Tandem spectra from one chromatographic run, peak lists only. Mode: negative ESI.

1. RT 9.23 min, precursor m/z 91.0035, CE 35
#	m/z	Height %
1	80.952	93
2	78.031	90
3	77.901	87
4	77.002	92
5	73.038	72
6	71.014	92
7	70.985	86
8	66.934	93
9	57.076	75
10	53.953	75
11	53.911	84
12	52.059	100

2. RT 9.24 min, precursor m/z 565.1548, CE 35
#	m/z	Height %
1	130.944	62
2	115.920	1
3	100.933	100

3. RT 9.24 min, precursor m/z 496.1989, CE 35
#	m/z	Height %
1	61.988	100

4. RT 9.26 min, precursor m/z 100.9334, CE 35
#	m/z	Height %
1	100.933	100
2	98.063	11
3	83.931	42
4	57.034	13
5	54.013	11
6	51.016	11
7	50.070	11

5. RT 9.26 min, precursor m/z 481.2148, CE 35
#	m/z	Height %
1	481.214	100
2	415.203	72
3	414.199	31
4	409.250	12
5	377.167	24
6	370.275	12
7	339.151	69
8	338.148	43
9	337.144	20
10	253.218	24
11	136.839	12
12	133.102	11
13	130.944	21
14	114.840	11
15	100.933	53
16	96.960	20
17	72.074	10
18	59.088	12
19	54.067	10

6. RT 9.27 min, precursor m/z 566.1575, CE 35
#	m/z	Height %
1	131.944	22
2	130.944	58
3	115.921	1
4	101.933	39
5	100.933	100

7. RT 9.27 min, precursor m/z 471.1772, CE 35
#	m/z	Height %
1	471.180	41
2	466.955	9
3	376.119	8
4	334.214	9
5	307.681	8
6	283.234	8
7	280.149	9
8	164.147	7
9	96.960	100
10	89.894	6
11	63.975	7

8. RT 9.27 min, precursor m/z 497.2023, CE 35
#	m/z	Height %
1	173.543	3
2	173.533	1
3	62.985	1
4	61.988	100

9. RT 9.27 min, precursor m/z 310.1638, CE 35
#	m/z	Height %
1	286.188	3
2	264.158	100
3	246.147	5
4	244.132	5
5	243.160	4
6	242.176	77
7	236.164	3
8	225.149	22
9	224.165	2
10	196.170	2
11	183.012	17
12	181.159	20
13	180.114	2
14	174.956	78
15	146.961	43
16	118.966	9
17	96.960	3
18	92.023	2
19	75.036	2

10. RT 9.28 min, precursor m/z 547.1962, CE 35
#	m/z	Height %
1	112.985	100
2	110.976	2
3	68.995	4

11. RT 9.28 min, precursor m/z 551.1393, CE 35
#	m/z	Height %
1	117.019	2
2	116.928	100
3	99.925	3
4	89.024	3

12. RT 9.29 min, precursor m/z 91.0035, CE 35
#	m/z	Height %
1	83.281	90
2	74.895	100
3	64.279	96
4	63.302	93
5	52.530	96
6	51.842	92
7	50.026	97

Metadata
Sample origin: Homo sapiens
Instrument: Thermo Fusion Tribrid Orbitrap
Material: colon biopsy
Treatment: before FMT-AID
Clinical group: ulcerative colitis
Sample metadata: chromatography: Reversed phase; ACQUITY UPLC CSH C18 (100 x 1 mm, 1.7 um); sample source: Biopsy; factor: Pre-FMT
Title: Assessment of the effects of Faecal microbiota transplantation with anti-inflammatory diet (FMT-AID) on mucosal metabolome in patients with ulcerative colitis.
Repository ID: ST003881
